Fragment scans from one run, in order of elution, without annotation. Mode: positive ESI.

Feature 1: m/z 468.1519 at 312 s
very strong [> 50 %]: 218.0943 / 248.1072 / 260.1106. strong [15–50 %]: 99.8692 / 121.0689 / 146.0273 / 217.0876 / 234.0522 / 234.0898 / 238.0902 / 239.0895 / 247.1029 / 249.1139 / 251.0450 / 261.1138 / 288.1024 / 288.1836 / 303.1126 / 304.7094 / 342.0901 / 373.2285 / 407.1319.

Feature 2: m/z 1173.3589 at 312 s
very strong [> 50 %]: 609.1730. strong [15–50 %]: 360.0600 / 587.1826 / 610.1793 / 611.1752. medium [4–15 %]: 289.0650 / 361.0926 / 450.1588 / 481.4995 / 503.9899 / 539.4019 / 579.1730 / 588.1886 / 589.1979 / 605.1601 / 621.1316 / 648.8651 / 677.1649 / 844.1929 / 898.2318 / 953.0436 / 995.7969.

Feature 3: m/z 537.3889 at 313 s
very strong [> 50 %]: 537.3898. strong [15–50 %]: 105.0667 / 169.0721 / 171.0368 / 209.0933 / 233.0241 / 240.9841 / 251.1143 / 267.0957 / 267.9942 / 277.0225 / 304.8657 / 339.2090 / 340.0232 / 347.0431 / 365.2318 / 373.0605 / 423.9525 / 477.2202 / 502.9225 / 535.2174 / 535.2864.

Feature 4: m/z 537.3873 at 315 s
very strong [> 50 %]: 537.3860. strong [15–50 %]: 232.1137 / 247.0061 / 259.1861 / 275.0222 / 280.8920 / 303.0927 / 305.0814 / 306.2506 / 314.1516 / 323.0504 / 325.2218 / 326.9937 / 345.1217 / 345.3806 / 401.2070 / 404.8150 / 410.1181 / 420.1830 / 433.9446 / 481.1600. medium [4–15 %]: 416.2755.

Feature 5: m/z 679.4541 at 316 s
very strong [> 50 %]: 679.4594. weak [≤ 4 %]: 157.2025 / 181.0950 / 195.8692 / 229.2419 / 264.1698 / 334.3913 / 354.7680 / 375.3386 / 436.9720 / 438.3002 / 441.3849 / 491.1289 / 510.1657 / 525.0809 / 525.1174 / 565.1293 / 630.6373 / 639.4545 / 643.3508 / 673.9344 / 677.5093.

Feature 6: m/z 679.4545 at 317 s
very strong [> 50 %]: 679.4614. weak [≤ 4 %]: 156.9481 / 271.1579 / 283.0441 / 312.8687 / 324.8916 / 349.3644 / 371.2472 / 372.7481 / 373.1401 / 401.1471 / 405.8165 / 429.2597 / 442.5230 / 484.4563 / 518.2759 / 539.8597 / 595.7331 / 619.2934 / 660.2456 / 674.0843 / 677.9240.

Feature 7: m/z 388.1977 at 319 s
very strong [> 50 %]: 257.1084. strong [15–50 %]: 119.0975 / 123.0194 / 132.0810 / 133.0664 / 147.8752 / 175.0164 / 223.9781 / 230.0957 / 231.0780 / 236.1643 / 242.0803 / 255.0916 / 258.1147 / 271.8694 / 275.1128 / 285.0974 / 295.1382 / 300.8966 / 303.1108 / 342.0857 / 375.8250.

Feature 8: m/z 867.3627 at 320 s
very strong [> 50 %]: 453.1688. strong [15–50 %]: 454.1759 / 455.1680. medium [4–15 %]: 133.9840 / 294.8884 / 437.1863 / 456.1706 / 763.1024. weak [≤ 4 %]: 158.9617 / 192.9942 / 301.8189 / 320.8826 / 321.9459 / 390.1773 / 438.2129 / 446.8839 / 454.2304 / 605.1456 / 644.1136 / 715.2797.

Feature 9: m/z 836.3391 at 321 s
very strong [> 50 %]: 437.1957. strong [15–50 %]: 151.0430 / 185.2406 / 226.9515 / 257.9699 / 279.0403 / 290.9236 / 330.8560 / 394.4189 / 410.8963 / 422.1598 / 424.1987 / 438.2014 / 506.1952 / 526.2812 / 539.1340 / 551.1929 / 599.1190 / 620.7158 / 647.7150 / 742.0712 / 794.1958.

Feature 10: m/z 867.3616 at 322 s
very strong [> 50 %]: 453.1694. strong [15–50 %]: 454.1717 / 455.1704. medium [4–15 %]: 437.2051. weak [≤ 4 %]: 456.1761.

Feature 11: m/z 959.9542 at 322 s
very strong [> 50 %]: 437.1848. strong [15–50 %]: 132.0832 / 183.9614 / 193.0798 / 267.1153 / 274.9824 / 331.1601 / 358.0332 / 411.2472 / 423.0107 / 437.2384 / 438.1961 / 439.2133 / 440.8541 / 493.0937 / 545.1536 / 574.1452 / 663.2971 / 725.0214 / 776.9977 / 812.1205 / 923.2112.

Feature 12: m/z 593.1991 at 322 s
very strong [> 50 %]: 273.1031 / 437.1906. strong [15–50 %]: 193.0467 / 231.0505 / 251.0513 / 274.1118 / 278.8840 / 291.9734 / 292.1230 / 294.0652 / 302.1162 / 305.0326 / 309.8870 / 321.1072 / 377.8568 / 420.1501 / 425.7660 / 433.1612 / 434.9815 / 438.2211 / 546.4044 / 590.4209.

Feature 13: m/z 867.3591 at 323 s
very strong [> 50 %]: 453.1707. strong [15–50 %]: 454.1735. medium [4–15 %]: 216.0693 / 250.1724 / 271.0495 / 291.1138 / 310.9251 / 319.8994 / 377.7217 / 401.0636 / 437.1913 / 449.0787 / 452.7429 / 452.8615 / 453.3940 / 455.1687 / 456.1582 / 598.8416 / 658.8812 / 662.2317 / 673.8005 / 710.7944.

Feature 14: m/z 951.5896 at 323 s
very strong [> 50 %]: 437.1994. strong [15–50 %]: 438.1963. medium [4–15 %]: 195.9836 / 295.1107 / 338.8831 / 368.0026 / 382.4127 / 421.7225 / 428.0403 / 434.8075 / 437.7924 / 438.4964 / 439.1996 / 457.8688 / 537.3680 / 567.0807 / 684.6985 / 705.1123 / 707.0161 / 729.9013 / 815.9767 / 927.0133.

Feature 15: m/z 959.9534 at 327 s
very strong [> 50 %]: 107.9631 / 133.0900 / 587.7549. strong [15–50 %]: 132.0787 / 305.9060 / 324.9098 / 325.0785 / 354.8509 / 391.2122 / 418.8216 / 437.2680 / 448.7542 / 490.8781 / 533.7778 / 565.1394 / 615.8219 / 634.2668 / 681.7387 / 693.2244 / 731.4079 / 770.3940 / 805.2673.

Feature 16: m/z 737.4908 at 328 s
very strong [> 50 %]: 167.0752 / 187.9785 / 195.0347 / 216.9949 / 282.9507 / 312.1512 / 324.8596 / 391.1492 / 431.8329 / 450.2437 / 474.4163 / 497.0931 / 503.2490 / 517.6921 / 527.7986 / 537.3912 / 544.0580 / 600.5233 / 647.3964 / 665.2983 / 698.8533 / 735.5152.

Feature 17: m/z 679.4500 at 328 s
very strong [> 50 %]: 117.0925 / 131.8569 / 212.0857 / 224.2790 / 229.9357 / 246.8280 / 261.1123 / 343.2130 / 360.1607 / 365.8829 / 371.9189 / 379.2202 / 393.3882 / 399.8410 / 399.9724 / 410.3481 / 476.6515 / 487.8885 / 503.3070 / 519.1876 / 603.2479 / 677.4492.

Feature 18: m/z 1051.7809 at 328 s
very strong [> 50 %]: 537.3937. strong [15–50 %]: 329.1894 / 342.9291 / 505.9090 / 538.4030 / 538.4553 / 630.3531 / 702.7205 / 827.0837. medium [4–15 %]: 158.9619 / 367.1174 / 372.1147 / 411.2758 / 419.1313 / 534.3344 / 539.4163 / 541.3315 / 552.8579 / 608.9120 / 708.7479 / 754.7361 / 880.7756.

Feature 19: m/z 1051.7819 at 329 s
very strong [> 50 %]: 537.3975 / 538.3886. strong [15–50 %]: 129.0561 / 129.1013 / 175.0345 / 176.0682 / 293.8432 / 351.2304 / 460.9012 / 499.7671 / 506.6560 / 533.8137 / 536.1200 / 539.3998 / 540.9280 / 601.2053 / 605.8796 / 688.7971 / 747.7088 / 886.2581 / 902.0050 / 916.6609.

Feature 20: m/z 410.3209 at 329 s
very strong [> 50 %]: 122.0761 / 124.0278 / 158.9365 / 173.0521 / 192.0826 / 211.0965 / 212.1028 / 235.1739 / 242.9189 / 300.0853 / 325.0097 / 326.1517 / 347.2098 / 359.2391 / 363.2412 / 368.2235 / 408.3219. strong [15–50 %]: 138.0832 / 212.0013 / 260.0998 / 372.1217.

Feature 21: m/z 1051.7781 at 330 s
very strong [> 50 %]: 537.3965. strong [15–50 %]: 216.9331 / 256.9575 / 303.0926 / 314.1408 / 318.8997 / 326.0909 / 335.0540 / 369.2174 / 387.0384 / 406.0450 / 509.8241 / 535.7840 / 538.3884 / 538.4963 / 539.2078 / 539.8041 / 592.7347 / 602.1234 / 712.7373 / 858.7407 / 1039.7577.

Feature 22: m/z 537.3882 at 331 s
very strong [> 50 %]: 123.0943 / 128.9523 / 150.9721 / 240.9102 / 243.0278 / 243.9626 / 253.1466 / 263.0939 / 268.1150 / 271.1216 / 283.1246 / 299.9237 / 314.8045 / 322.0603 / 322.8608 / 339.2275 / 341.0225 / 369.2141 / 394.9014 / 414.0370 / 437.2137 / 535.7521.

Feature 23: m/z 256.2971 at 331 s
very strong [> 50 %]: 256.2996. strong [15–50 %]: 103.0528 / 139.1143 / 147.1233 / 237.9844. medium [4–15 %]: 96.0473.

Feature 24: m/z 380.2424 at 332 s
very strong [> 50 %]: 125.8901 / 203.1161 / 259.1349 / 318.8075. strong [15–50 %]: 287.9642. medium [4–15 %]: 155.1605.

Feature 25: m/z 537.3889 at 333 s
very strong [> 50 %]: 537.3939. strong [15–50 %]: 109.0223 / 123.0788 / 156.9556 / 242.1907 / 250.1786 / 297.0455 / 297.9724 / 342.9362 / 351.1487 / 359.8546 / 369.2061 / 463.2675 / 464.1975. medium [4–15 %]: 252.9850 / 296.8878 / 332.0227 / 343.1353 / 349.1562 / 368.0444 / 408.7930 / 474.5286.

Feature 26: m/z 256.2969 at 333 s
very strong [> 50 %]: 98.9742 / 103.0649 / 113.0023 / 161.0311 / 168.9273.

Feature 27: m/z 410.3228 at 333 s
very strong [> 50 %]: 133.0686 / 410.3262. strong [15–50 %]: 156.9481 / 199.1109 / 207.0378 / 241.0800 / 297.0592 / 315.9213 / 323.2184 / 339.2165 / 343.1242 / 357.8751 / 370.8868. medium [4–15 %]: 132.0809.

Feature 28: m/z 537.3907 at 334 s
very strong [> 50 %]: 537.3968. strong [15–50 %]: 185.0431 / 260.0907 / 276.8661 / 276.9169 / 290.1436 / 292.1302 / 293.0562 / 310.9183 / 313.9190 / 361.7868 / 369.2065 / 401.2154 / 404.2709 / 435.7873 / 436.7979 / 470.0698 / 474.6766 / 474.9585 / 482.1074 / 535.1538 / 535.3196.

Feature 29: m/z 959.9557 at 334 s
very strong [> 50 %]: 442.0658. strong [15–50 %]: 138.0170 / 277.0739 / 327.0393 / 328.0420 / 329.0374 / 443.0706 / 444.0622 / 445.0706 / 537.3975. medium [4–15 %]: 194.2212 / 261.1896 / 273.9903 / 280.8122 / 286.2247 / 326.9472 / 331.0393 / 358.4142 / 364.8939 / 380.4694 / 392.1222 / 510.7285.

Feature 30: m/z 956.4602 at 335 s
very strong [> 50 %]: 327.0415 / 442.0668. strong [15–50 %]: 329.0424 / 443.0748 / 444.0637 / 537.3936. medium [4–15 %]: 138.0182 / 177.1080 / 227.2336 / 273.9738 / 277.0638 / 290.1504 / 302.1236 / 330.9251 / 345.0418 / 352.8892 / 387.0051 / 442.1321 / 445.0633 / 538.3997 / 564.8274 / 757.3905.

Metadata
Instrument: maXis
Preparation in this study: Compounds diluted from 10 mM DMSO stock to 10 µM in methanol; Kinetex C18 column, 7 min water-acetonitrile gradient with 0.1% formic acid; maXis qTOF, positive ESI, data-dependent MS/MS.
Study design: Spectral library of NIH Natural Product Library compounds, each acquired as a single pure compound at 10 µM in methanol by LC-MS/MS. There is no biological comparison; the runs serve as reference spectra.
Method: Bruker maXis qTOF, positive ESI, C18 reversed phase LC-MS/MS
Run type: standard
Material: natural product library compound MLS001146633
Data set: NIH Natural Products Library
MassIVE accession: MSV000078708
